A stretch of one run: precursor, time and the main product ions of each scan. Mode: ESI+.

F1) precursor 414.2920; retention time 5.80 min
peakList:
  201.160: 1000
  215.175: 741
  133.099: 591
  161.129: 588
  159.114: 585
  147.114: 557
  339.263: 535
  321.251: 517
  414.290: 450
  145.098: 408
  177.124: 378
  121.099: 368
  119.083: 355
  175.146: 352
  158.078: 340
  135.115: 333
  109.099: 330
  189.160: 326
  107.083: 324
  187.145: 301
  149.130: 290
  199.144: 278
  93.069: 267
  173.129: 255
  163.145: 248
  239.177: 229
  213.161: 225
  81.068: 221
  189.124: 215
  322.253: 215
  229.154: 209
  131.083: 207
  211.142: 200
  257.186: 193
  105.068: 187
  185.129: 179

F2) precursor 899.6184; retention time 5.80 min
peakList:
  414.293: 1000
  415.295: 272
  432.302: 262
  133.084: 119
  89.058: 81
  177.109: 78
  433.306: 76
  339.263: 73
  416.298: 44
  124.078: 42

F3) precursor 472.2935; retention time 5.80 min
peakList:
  472.293: 1000
  454.286: 55
  123.078: 38
  137.055: 37
  455.294: 35
  209.075: 35
  399.318: 33
  357.272: 31
  381.308: 28
  470.261: 28
  123.041: 28
  397.267: 28
  133.083: 26
  400.324: 25
  344.161: 25
  181.080: 25
  215.172: 24
  431.268: 22
  89.059: 21
  197.075: 21
  355.254: 19
  207.095: 17
  175.148: 17
  356.263: 16
  177.114: 15
  109.099: 14
  121.100: 14
  179.064: 14
  382.313: 14
  396.287: 14
  135.114: 14
  251.080: 14
  135.074: 13
  311.139: 13
  98.022: 13
  161.130: 13

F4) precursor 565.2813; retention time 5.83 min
peakList:
  133.086: 1000
  89.060: 831
  565.282: 578
  102.067: 514
  177.111: 513
  124.080: 416
  73.029: 394
  80.055: 305
  87.044: 287
  146.093: 179
  144.076: 151
  137.061: 95
  525.286: 94
  563.361: 93
  117.091: 92
  166.089: 92
  155.098: 92
  485.327: 89
  107.086: 77
  481.266: 76
  175.149: 75
  149.134: 74
  152.059: 73
  467.314: 73
  180.100: 69
  115.075: 68
  168.108: 68
  123.080: 64
  123.041: 63
  437.237: 63
  357.280: 62
  97.066: 59
  111.072: 58
  199.094: 58
  169.084: 58
  217.159: 55

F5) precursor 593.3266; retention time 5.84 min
peakList:
  180.100: 1000
  303.167: 475
  343.161: 125
  181.103: 121
  124.076: 96
  344.169: 95
  304.170: 93
  468.244: 79
  133.085: 56
  89.059: 53

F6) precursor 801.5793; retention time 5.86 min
peakList:
  133.085: 1000
  355.260: 852
  89.059: 610
  177.110: 544
  124.080: 373
  102.067: 298
  373.269: 262
  146.092: 239
  144.076: 217
  166.088: 203
  356.263: 172
  87.044: 169
  221.135: 144
  168.104: 142
  188.101: 130
  357.269: 107
  80.054: 103
  73.027: 82
  134.089: 82
  155.100: 80
  175.093: 79
  232.125: 78
  301.152: 69
  210.113: 68
  197.079: 65
  254.141: 64
  181.080: 58
  223.090: 56
  131.070: 52
  419.226: 51
  195.100: 51
  374.277: 47
  789.432: 46
  190.117: 45
  113.058: 45
  525.284: 45

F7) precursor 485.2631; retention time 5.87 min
peakList:
  162.111: 1000
  163.115: 127
  426.189: 118

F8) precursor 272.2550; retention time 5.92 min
peakList:
  272.255: 1000
  104.069: 348
  254.245: 182
  123.079: 55
  121.099: 50
  139.004: 43
  137.093: 41
  123.117: 39
  111.080: 36
  135.078: 36
  256.259: 32
  175.110: 29
  157.015: 29
  151.110: 28
  169.084: 28
  125.095: 27
  159.115: 27
  106.084: 25
  113.058: 24
  107.084: 22
  109.101: 22
  109.061: 21
  86.052: 21
  119.087: 21
  151.073: 21
  111.044: 20
  132.086: 19
  145.099: 19
  93.069: 18
  149.094: 18
  105.070: 18
  81.035: 18
  179.150: 18
  81.070: 17
  255.247: 17

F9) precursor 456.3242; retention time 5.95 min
peakList:
  456.323: 1000
  85.028: 312
  277.212: 233
  121.100: 145
  135.116: 126
  379.241: 99
  147.114: 92
  123.078: 90
  95.084: 87
  278.214: 80
  133.098: 70
  123.041: 67
  209.077: 65
  144.099: 58
  241.190: 57
  267.113: 56
  179.063: 54
  149.131: 54
  109.100: 52
  137.093: 50
  159.114: 49
  195.097: 48
  237.108: 47
  259.197: 47
  175.147: 46
  111.081: 46
  361.228: 46
  93.069: 44
  145.099: 43
  269.130: 39
  83.084: 38
  139.073: 38
  281.217: 37
  137.056: 36
  163.109: 36
  165.121: 32

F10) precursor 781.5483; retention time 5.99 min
peakList:
  355.257: 1000
  391.277: 581
  373.267: 280
  356.262: 264
  337.247: 223
  392.281: 171
  133.084: 93
  374.270: 91
  357.270: 88
  177.109: 85
  89.059: 80
  338.251: 50
  151.109: 49
  159.115: 44
  124.079: 41

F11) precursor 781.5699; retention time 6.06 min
peakList:
  355.267: 1000
  373.278: 821
  337.257: 281
  356.271: 268
  391.289: 248
  374.282: 245
  338.260: 76
  392.291: 76
  319.246: 41

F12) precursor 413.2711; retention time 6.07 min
peakList:
  413.270: 1000
  411.224: 445
  355.266: 439
  337.255: 303
  159.119: 210
  95.088: 208
  109.103: 181
  209.081: 177
  161.134: 175
  338.261: 150
  356.271: 135
  381.321: 128
  251.092: 118
  123.082: 114
  105.071: 109
  169.105: 104
  107.088: 102
  175.152: 99
  147.119: 95
  211.152: 92
  151.112: 91
  133.103: 88
  145.103: 86
  251.184: 80
  229.162: 77
  223.099: 76
  199.150: 75
  163.152: 72
  214.170: 70
  137.097: 69
  177.133: 64
  121.103: 63
  319.246: 63
  173.134: 62
  373.279: 61
  237.174: 60

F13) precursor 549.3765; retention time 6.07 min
peakList:
  468.303: 1000
  412.240: 408
  469.308: 330
  368.215: 216
  324.187: 168
  512.352: 142
  306.184: 132
  547.376: 120
  176.114: 113
  89.061: 96
  394.244: 94
  412.192: 90
  123.042: 86
  376.219: 86
  177.117: 79
  355.268: 79
  200.113: 75
  500.313: 69
  413.245: 65
  124.083: 65
  280.162: 63
  456.287: 63
  133.088: 63
  255.122: 62
  197.082: 60
  137.060: 58
  447.246: 58
  288.164: 55
  470.304: 55
  123.083: 55
  332.199: 54
  218.124: 53
  181.084: 52
  438.268: 52
  262.165: 50
  544.334: 49

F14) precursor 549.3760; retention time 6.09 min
peakList:
  468.305: 1000
  469.306: 362
  412.239: 340
  368.216: 284
  512.347: 208
  412.191: 189
  547.390: 134
  176.114: 129
  177.114: 119
  324.190: 114
  376.219: 107
  394.231: 96
  89.062: 93
  255.122: 92
  413.246: 84
  544.334: 81
  306.194: 79
  218.125: 72
  369.222: 71
  113.061: 68
  267.125: 67
  470.302: 67
  209.080: 66
  350.205: 66
  97.066: 66
  262.159: 63
  355.269: 61
  137.061: 59
  122.081: 57
  438.272: 57
  500.308: 56
  325.190: 56
  123.042: 55
  166.110: 55
  115.078: 55
  181.087: 54

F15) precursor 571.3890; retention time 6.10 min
peakList:
  468.304: 1000
  469.307: 370
  89.061: 337
  368.216: 319
  512.336: 317
  412.243: 272
  133.087: 264
  237.112: 250
  123.043: 237
  255.123: 232
  124.082: 231
  456.267: 218
  569.336: 203
  181.086: 188
  137.059: 173
  269.138: 169
  324.194: 165
  176.110: 164
  144.082: 159
  209.079: 151
  556.372: 150
  267.123: 146
  165.098: 136
  450.292: 134
  97.068: 130
  309.174: 125
  179.070: 123
  123.082: 122
  211.098: 121
  195.100: 120
  177.115: 116
  251.129: 114
  281.153: 113
  200.114: 109
  544.337: 108
  183.062: 107

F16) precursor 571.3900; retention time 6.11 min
peakList:
  468.303: 1000
  89.061: 417
  133.088: 409
  469.306: 403
  123.043: 397
  412.243: 376
  368.217: 342
  123.081: 271
  556.369: 259
  197.080: 211
  237.113: 194
  512.335: 188
  181.087: 185
  569.327: 181
  102.069: 181
  251.125: 180
  456.268: 173
  311.150: 168
  223.097: 165
  195.100: 158
  295.154: 155
  177.115: 153
  209.081: 152
  80.056: 149
  267.122: 131
  99.045: 122
  137.062: 120
  413.247: 119
  394.245: 117
  324.191: 115
  165.053: 113
  146.095: 112
  176.110: 111
  306.191: 109
  221.120: 108
  179.107: 107

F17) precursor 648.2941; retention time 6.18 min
peakList:
  607.267: 1000
  608.273: 352
  625.280: 313
  589.254: 276
  453.340: 251
  133.087: 247
  89.061: 245
  177.114: 150
  590.257: 134
  102.068: 130
  626.287: 114
  197.080: 108
  609.270: 106
  209.083: 100
  137.058: 93
  123.044: 89
  137.099: 81
  454.339: 80
  73.032: 79
  491.290: 78
  124.083: 78
  97.066: 65
  255.119: 65
  131.071: 62
  329.154: 60
  169.089: 56
  437.236: 53
  271.117: 53
  95.087: 53
  527.306: 51
  181.086: 51
  357.163: 51
  211.092: 51
  385.186: 50
  293.135: 48
  552.306: 48

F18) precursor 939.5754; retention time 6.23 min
peakList:
  551.309: 1000
  552.314: 319
  471.355: 133
  553.311: 113
  453.343: 75
  472.356: 43

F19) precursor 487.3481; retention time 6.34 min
peakList:
  487.347: 1000
  411.210: 338
  357.178: 284
  235.172: 218
  439.206: 208
  375.187: 190
  421.194: 183
  189.166: 172
  175.151: 157
  403.184: 138
  339.167: 116
  162.115: 114
  393.200: 108
  233.157: 105
  469.335: 105
  121.102: 91
  187.151: 81
  215.144: 81
  119.087: 80
  147.119: 80
  217.160: 74
  385.176: 72
  317.215: 70
  123.043: 69
  412.214: 69
  341.182: 66
  173.134: 63
  376.191: 60
  191.145: 55
  451.328: 54
  133.103: 52
  271.209: 51
  137.060: 51
  135.118: 50
  423.328: 49
  485.333: 48

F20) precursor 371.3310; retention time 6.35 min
peakList:
  268.267: 1000
  357.283: 247
  149.134: 171
  123.083: 139
  133.101: 138
  147.121: 137
  135.118: 129
  95.088: 111
  107.088: 102
  175.149: 91
  121.101: 87
  123.119: 82
  195.141: 81
  269.271: 79
  161.134: 75
  201.170: 72
  215.180: 71
  275.201: 66
  369.191: 63
  123.044: 59
  187.149: 59
  145.103: 58
  211.208: 54
  159.118: 50
  179.108: 50
  119.089: 47
  163.150: 47
  199.148: 46
  85.030: 43
  137.097: 43
  179.075: 42
  109.065: 40

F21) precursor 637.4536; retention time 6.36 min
peakList:
  319.231: 1000
  273.225: 482
  301.220: 286
  320.234: 230
  255.214: 217
  274.228: 107
  283.210: 68
  302.224: 61
  121.103: 58
  165.129: 56
  256.218: 47
  191.145: 40

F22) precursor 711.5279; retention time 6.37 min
peakList:
  357.283: 1000
  358.286: 285
  319.230: 193
  339.272: 47
  320.234: 44

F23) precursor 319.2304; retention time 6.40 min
peakList:
  255.213: 1000
  273.225: 639
  121.102: 595
  150.066: 595
  149.063: 512
  147.119: 444
  109.103: 432
  105.035: 366
  301.218: 331
  151.067: 307
  133.103: 294
  149.135: 278
  283.205: 267
  159.119: 258
  95.087: 252
  161.135: 232
  119.088: 227
  317.124: 222
  191.146: 220
  123.119: 217
  165.129: 214
  107.088: 188
  107.040: 158
  319.228: 158
  123.081: 139
  173.134: 137
  93.071: 133
  111.084: 125
  135.119: 125
  163.114: 121
  105.071: 116
  125.098: 114
  215.181: 110
  171.117: 107
  157.103: 105
  227.183: 103

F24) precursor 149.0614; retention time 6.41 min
peakList:
  105.035: 1000
  77.040: 286
  149.061: 162
  95.051: 129
  106.039: 84

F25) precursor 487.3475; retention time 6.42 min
peakList:
  487.347: 1000
  334.100: 833
  149.062: 581
  105.035: 369
  475.111: 321
  175.149: 201
  371.086: 173
  233.156: 163
  187.151: 160
  173.135: 104
  189.165: 98
  267.057: 98
  317.216: 97
  215.145: 95
  235.172: 91
  179.004: 89
  476.115: 88
  160.994: 82
  217.161: 81
  389.096: 79
  215.026: 78
  197.015: 77
  133.103: 73
  173.081: 60
  135.119: 58
  121.103: 57
  469.336: 56
  119.087: 54
  261.152: 54
  149.098: 50
  150.066: 47
  237.153: 47
  423.332: 47
  191.183: 46
  234.158: 44
  171.065: 43

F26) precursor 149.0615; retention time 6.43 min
peakList:
  105.035: 1000
  77.040: 313
  149.062: 138
  95.051: 137
  106.039: 76

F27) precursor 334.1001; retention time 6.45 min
peakList:
  149.062: 1000
  105.035: 455
  150.065: 107
  197.015: 61
  160.993: 61
  179.004: 58
  215.026: 50

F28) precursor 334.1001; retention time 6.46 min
peakList:
  149.062: 1000
  105.035: 472
  150.065: 104
  179.004: 57
  160.993: 54
  197.014: 43

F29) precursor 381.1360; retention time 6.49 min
peakList:
  381.137: 1000
  95.086: 221
  123.082: 200
  121.102: 200
  215.181: 163
  147.120: 133
  135.119: 126
  175.151: 111
  133.103: 108
  149.062: 108
  209.083: 99
  203.180: 96
  109.103: 95
  163.151: 94
  379.180: 93
  105.034: 93
  145.101: 93
  107.086: 82
  189.163: 81
  254.207: 76
  223.098: 75
  365.322: 72
  255.211: 72
  149.133: 71
  201.168: 70
  119.088: 67
  131.086: 65
  241.197: 65
  121.064: 63
  243.212: 62
  125.098: 61
  273.230: 60
  67.055: 60
  181.086: 59
  161.132: 59
  135.079: 56

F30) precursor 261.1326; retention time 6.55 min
peakList:
  261.134: 1000
  259.122: 166
  93.071: 120
  121.103: 95
  175.149: 80
  81.070: 69
  119.085: 69
  163.115: 55
  135.083: 54
  105.034: 50
  154.944: 49
  107.087: 48
  97.991: 47
  136.937: 46

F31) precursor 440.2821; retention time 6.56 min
peakList:
  299.263: 1000
  300.266: 257
  123.042: 212
  85.031: 208
  123.080: 175
  237.114: 173
  197.080: 137
  109.103: 135
  268.265: 133
  121.103: 131
  209.079: 116
  145.103: 109
  253.111: 108
  95.087: 106
  165.092: 102
  255.124: 91
  97.067: 87
  137.060: 85
  235.134: 78
  93.072: 77
  144.103: 77
  201.168: 76
  135.118: 73
  139.008: 73
  179.107: 70
  81.072: 69
  165.054: 69
  183.063: 63
  153.057: 63
  85.068: 62
  179.071: 60
  137.096: 60
  191.073: 60
  175.029: 59
  255.214: 59
  267.124: 58

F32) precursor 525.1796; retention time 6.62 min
peakList:
  525.179: 1000
  337.110: 166
  151.077: 137
  165.093: 103
  231.035: 99
  245.050: 83
  137.059: 52
  123.082: 49
  205.124: 48
  123.043: 47
  191.111: 41
  338.108: 39
  209.080: 39
  223.099: 35
  97.064: 35
  181.086: 32
  295.155: 31
  177.096: 28
  95.088: 28
  107.087: 28
  121.063: 28
  293.175: 27
  309.172: 27
  283.116: 27
  195.101: 25
  237.112: 25
  523.272: 25
  523.336: 25
  111.081: 23
  197.081: 23
  253.146: 23
  140.082: 22
  269.139: 22
  193.082: 22
  291.161: 22
  109.064: 21

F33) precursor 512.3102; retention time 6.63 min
peakList:
  151.078: 1000
  126.024: 234
  191.108: 154
  152.081: 119
  123.080: 104
  231.035: 94
  181.086: 90
  123.042: 75
  209.081: 73
  337.109: 66
  267.121: 63
  197.081: 61
  387.294: 61
  205.123: 59
  189.130: 54
  237.113: 53
  137.059: 48
  179.070: 47
  95.088: 46
  135.081: 46
  195.099: 46
  175.112: 44
  177.090: 44
  111.083: 44
  251.128: 41

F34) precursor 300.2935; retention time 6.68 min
peakList:
  282.283: 1000
  252.270: 548
  264.272: 445
  283.286: 231
  107.086: 178
  109.102: 164
  95.086: 163
  123.082: 154
  135.118: 122
  97.065: 115
  265.274: 109
  300.293: 108
  121.105: 99
  81.071: 95
  255.216: 86
  119.089: 81
  123.117: 80
  79.055: 74
  163.076: 73
  169.092: 73
  67.056: 72
  253.277: 68
  109.066: 65
  125.062: 64
  151.116: 61
  139.009: 61
  137.137: 60
  83.052: 59
  96.081: 53
  105.069: 53
  175.030: 52
  157.019: 51
  94.075: 48
  168.075: 47
  93.072: 47
  99.043: 45

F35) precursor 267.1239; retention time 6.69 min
peakList:
  186.223: 1000
  123.083: 320
  209.081: 244
  121.102: 167
  184.207: 158
  97.066: 133
  165.092: 123
  102.128: 123
  119.087: 120
  267.127: 119
  207.140: 89
  157.019: 85
  187.230: 85
  109.065: 78
  139.007: 78
  81.035: 70
  105.074: 67
  111.045: 67
  81.071: 64
  121.067: 64
  151.110: 61
  211.093: 61
  95.087: 58
  101.061: 58
  161.101: 58
  175.116: 58
  120.999: 58
  133.105: 58
  173.094: 58
  91.055: 57
  137.097: 57
  163.114: 57
  171.031: 57
  203.059: 57

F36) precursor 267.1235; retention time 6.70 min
peakList:
  186.224: 1000
  123.083: 550
  209.082: 216
  119.089: 191
  267.123: 184
  95.087: 175
  159.118: 173
  145.103: 143
  109.067: 142
  107.090: 139
  153.029: 139
  97.067: 124
  161.097: 120
  109.101: 119
  171.034: 119
  211.098: 112
  169.092: 110
  139.009: 109
  187.227: 108
  105.070: 106
  184.206: 104
  135.083: 99
  147.079: 89
  265.147: 86
  131.094: 84
  79.057: 79
  93.071: 79
  91.051: 77
  81.072: 76
  121.063: 76
  130.083: 75

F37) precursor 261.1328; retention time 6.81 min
peakList:
  261.133: 1000
  259.119: 203
  123.083: 102
  175.031: 88
  119.089: 65
  157.020: 64
  147.083: 63
  139.113: 62
  139.009: 60
  97.067: 56
  161.100: 50

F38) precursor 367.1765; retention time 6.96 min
peakList:
  365.140: 1000
  237.114: 196
  365.198: 113
  121.105: 97
  181.086: 90
  123.084: 90
  209.079: 84
  97.067: 72
  123.044: 72
  179.104: 72
  195.074: 71
  121.065: 70
  367.171: 69
  137.059: 68
  107.086: 65
  177.096: 61
  191.072: 61
  347.194: 61
  239.087: 60
  193.089: 59
  235.135: 57
  165.093: 55
  139.009: 54
  157.019: 51
  109.067: 51
  135.081: 50
  311.151: 49
  111.082: 48
  161.131: 47
  192.075: 47
  95.087: 45
  109.106: 45
  145.101: 43
  207.065: 43
  277.185: 42

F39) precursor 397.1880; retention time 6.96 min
peakList:
  296.298: 1000
  209.082: 282
  123.043: 127
  297.303: 122
  193.084: 119
  237.114: 106
  121.065: 92
  157.019: 89
  123.085: 86
  397.187: 86
  175.032: 84
  153.055: 83
  121.102: 82
  223.094: 78
  111.081: 73
  163.114: 71
  98.981: 70
  181.088: 67
  105.036: 63
  113.061: 62
  109.102: 59
  139.008: 56
  395.173: 56
  149.133: 55
  197.084: 55
  161.132: 55
  267.132: 55
  125.062: 54
  127.075: 54
  149.059: 53
  283.118: 52
  179.107: 49
  189.043: 47
  235.131: 47
  279.164: 46
  251.127: 46

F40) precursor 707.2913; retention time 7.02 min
peakList:
  365.140: 1000
  366.143: 284
  255.124: 207
  123.043: 193
  209.082: 185
  705.375: 154
  137.058: 148
  123.082: 146
  197.082: 138
  253.108: 136
  193.088: 133
  237.112: 130
  195.102: 129
  253.145: 128
  139.008: 125
  365.201: 122
  267.124: 114
  133.087: 112
  249.112: 108
  169.088: 106
  157.019: 102
  323.151: 95
  97.065: 90
  309.136: 90
  367.151: 89
  351.184: 88
  213.044: 86
  251.134: 85
  455.355: 84
  367.211: 83
  704.395: 80
  89.061: 77
  387.195: 75
  363.182: 75
  271.117: 74
  339.182: 74

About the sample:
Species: Homo sapiens
Instrument: maXis
Preparation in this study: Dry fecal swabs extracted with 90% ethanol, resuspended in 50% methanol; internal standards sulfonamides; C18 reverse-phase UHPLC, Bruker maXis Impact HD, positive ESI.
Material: feces (swab extract)
Method: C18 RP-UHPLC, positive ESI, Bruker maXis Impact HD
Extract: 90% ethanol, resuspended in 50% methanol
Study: feeding study
Tags: human, fecal, swab wash test
Repository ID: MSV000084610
